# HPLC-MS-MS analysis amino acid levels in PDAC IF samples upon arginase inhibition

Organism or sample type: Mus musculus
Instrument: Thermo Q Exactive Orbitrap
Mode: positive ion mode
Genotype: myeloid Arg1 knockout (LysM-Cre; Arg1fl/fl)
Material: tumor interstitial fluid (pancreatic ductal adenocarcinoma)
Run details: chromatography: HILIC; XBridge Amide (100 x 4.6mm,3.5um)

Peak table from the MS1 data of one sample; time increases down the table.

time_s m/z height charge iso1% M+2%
255 212.164 5.1e5 1 12 -
255 299.161 3.8e5 - - -
255 370.294 3.1e5 1 22 -
255 430.390 2.6e5 1 33 -
255 454.389 2.2e5 - - -
255 396.310 2.2e5 - - -
255 184.073 2.1e5 - - -
255 242.284 2.0e5 - - -
255 444.368 1.9e5 - - -
255 248.185 1.8e5 - - -
255 452.373 1.8e5 - - -
255 391.188 1.7e5 - - -
255 450.357 1.6e5 - - -
255 314.341 1.6e5 - - -
255 464.335 1.6e5 - - -
255 335.221 1.6e5 - - -
255 495.256 1.4e5 - - -
255 368.280 1.3e5 - - -
255 268.131 1.2e5 - - -
255 440.337 1.1e5 - - -
255 468.346 1.0e5 - - -
255 215.175 1.0e5 - - -
255 317.211 9.1e4 - - -
255 125.000 8.8e4 - - -
255 476.372 8.5e4 - - -
255 407.203 8.4e4 - - -
255 348.325 7.9e4 - - -
255 388.305 7.4e4 - - -
255 342.249 6.7e4 - - -
255 416.372 5.7e4 - - -
255 186.112 5.4e4 - - -
255 120.103 4.5e4 - - -
255 225.189 3.8e4 - - -
255 120.081 3.7e4 - - -
256 228.268 7.4e5 1 15 -
256 482.323 7.4e5 1 22 -
256 198.052 5.9e5 - - -
256 494.323 5.2e5 1 31 -
256 484.206 4.6e5 - - -
256 402.358 4.6e5 1 27 -
256 464.313 3.8e5 1 29 -
256 301.285 3.0e5 - - -
256 454.292 2.9e5 - - -
256 306.238 2.5e5 - - -
256 329.316 2.4e5 - - -
256 218.982 2.3e5 - - -
256 468.308 2.2e5 - - -
256 489.162 2.1e5 - - -
256 480.309 2.1e5 - - -
256 481.240 2.1e5 - - -
256 416.337 2.1e5 - - -
256 353.232 2.0e5 - - -
256 343.295 1.9e5 - - -
256 302.305 1.9e5 - - -
256 262.201 1.9e5 - - -
256 344.279 1.9e5 - - -
256 437.215 1.8e5 - - -
256 478.291 1.7e5 - - -
256 416.285 1.6e5 - - -
256 460.311 1.6e5 - - -
256 422.325 1.3e5 - - -
256 391.777 1.3e5 2 66 -
256 476.306 1.2e5 - - -
256 442.352 1.2e5 - - -
256 286.141 1.2e5 - - -
256 201.160 1.1e5 - - -
256 318.279 1.1e5 - - -
256 446.295 9.4e4 - - -
256 328.233 9.3e4 - - -
256 462.297 9.3e4 - - -
256 489.313 9.1e4 - - -
256 402.269 8.3e4 - - -
256 494.359 7.7e4 - - -
256 200.237 7.6e4 - - -
256 358.242 7.2e4 - - -
256 485.181 6.9e4 - - -
256 268.203 6.9e4 - - -
256 298.274 6.7e4 - - -
256 305.136 6.6e4 - - -
256 263.031 6.6e4 - - -
256 181.037 5.1e4 - - -
256 252.157 5.1e4 - - -
258 387.234 3.0e5 - - -
258 246.206 2.4e5 - - -
258 393.187 1.6e5 - - -
258 497.235 1.5e5 - - -
258 423.198 1.3e5 - - -
258 349.162 8.8e4 - - -
259 234.917 8.5e5 - - -
259 114.893 8.0e5 - - -
259 202.969 7.9e5 - - -
259 122.081 6.9e5 - - -
259 196.952 6.3e5 - - -
259 286.249 5.6e5 - - -
259 414.215 4.9e5 - - -
259 146.019 4.6e5 - - -
259 288.228 3.3e5 1 13 -
259 206.077 3.3e5 - - -
259 376.932 2.8e5 - - -
259 117.113 2.7e5 - - -
259 98.919 2.7e5 - - -
259 316.920 2.6e5 - - -
259 122.964 2.6e5 - - -
259 240.065 2.6e5 - - -
259 300.946 2.5e5 - - -
259 360.958 2.4e5 - - -
259 213.934 2.4e5 - - -
259 185.021 2.3e5 - - -
259 220.941 2.2e5 - - -
259 199.999 2.2e5 - - -
259 158.012 2.1e5 - - -
259 236.915 1.7e5 - - -
259 296.927 1.6e5 - - -
259 166.051 1.6e5 - - -
259 392.905 1.6e5 - - -
259 139.018 1.5e5 - - -
259 284.972 1.4e5 - - -
259 104.107 1.4e5 - - -
259 198.010 1.4e5 - - -
259 225.072 1.3e5 - - -
259 161.993 1.2e5 - - -
259 288.300 1.1e5 - - -
259 270.885 1.1e5 - - -
259 254.911 1.0e5 - - -
259 226.048 9.2e4 - - -
259 215.932 8.6e4 - - -
259 206.027 8.4e4 - - -
259 197.960 8.2e4 - - -
259 60.064 8.2e4 - - -
259 323.040 5.9e4 - - -
259 106.086 5.6e4 - - -
259 156.984 5.0e4 - - -
259 124.024 4.9e4 - - -
259 319.981 4.7e4 - - -
259 148.097 4.0e4 - - -
259 245.042 3.7e4 - - -
260 203.223 7.1e5 1 10 -
260 202.180 3.6e5 - - -
260 129.139 2.8e5 - - -
260 183.061 2.4e5 - - -
260 186.995 2.2e5 - - -
260 297.991 2.1e5 - - -
260 339.017 2.1e5 - - -
260 218.033 1.6e5 - - -
260 354.941 1.1e5 - - -
260 98.975 1.0e5 - - -
260 224.088 8.2e4 - - -
260 436.944 8.1e4 - - -
260 182.026 7.7e4 - - -
260 184.045 7.1e4 - - -
260 163.133 6.9e4 - - -
260 379.993 6.6e4 - - -
260 338.966 6.2e4 - - -
260 238.987 5.9e4 - - -
260 214.963 5.8e4 - - -
260 112.112 5.7e4 - - -
260 260.044 5.7e4 - - -
260 180.044 5.4e4 - - -
260 240.027 5.1e4 - - -
262 170.129 1.5e5 - - -
262 211.273 7.8e4 - - -
262 215.223 6.7e4 - - -
262 61.029 6.6e4 - - -
262 140.108 6.3e4 - - -
262 395.967 4.8e4 - - -
262 94.930 4.0e4 - - -
262 174.132 3.8e4 - - -
262 420.969 3.6e4 - - -
262 151.061 2.9e4 - - -
263 91.052 3.6e4 - - -
265 181.022 6.2e4 - - -
266 262.982 2.4e5 - - -
266 88.076 1.9e5 - - -
266 181.020 9.1e4 - - -
266 158.165 7.1e4 - - -
266 203.183 4.7e4 - - -
266 112.062 3.0e4 - - -
268 75.076 1.3e5 - - -
268 286.212 5.3e4 - - -
268 75.057 3.8e4 - - -
268 113.071 3.4e4 - - -
269 184.181 1.1e5 - - -
269 113.107 1.0e5 - - -
269 244.034 4.2e4 - - -
269 170.117 2.7e4 - - -
271 154.122 2.8e4 - - -
272 203.008 6.5e4 - - -
272 244.165 4.8e4 - - -
273 156.138 7.2e5 - - -
273 379.172 8.8e4 - - -
273 335.146 8.2e4 - - -
273 75.044 8.1e4 - - -
273 192.231 5.1e4 - - -
273 240.953 4.1e4 - - -
275 124.087 4.0e5 1 8 -
275 74.060 3.0e5 - - -
275 225.029 2.0e5 - - -
275 184.003 1.3e5 - - -
275 291.120 8.2e4 - - -
275 275.146 4.7e4 - - -
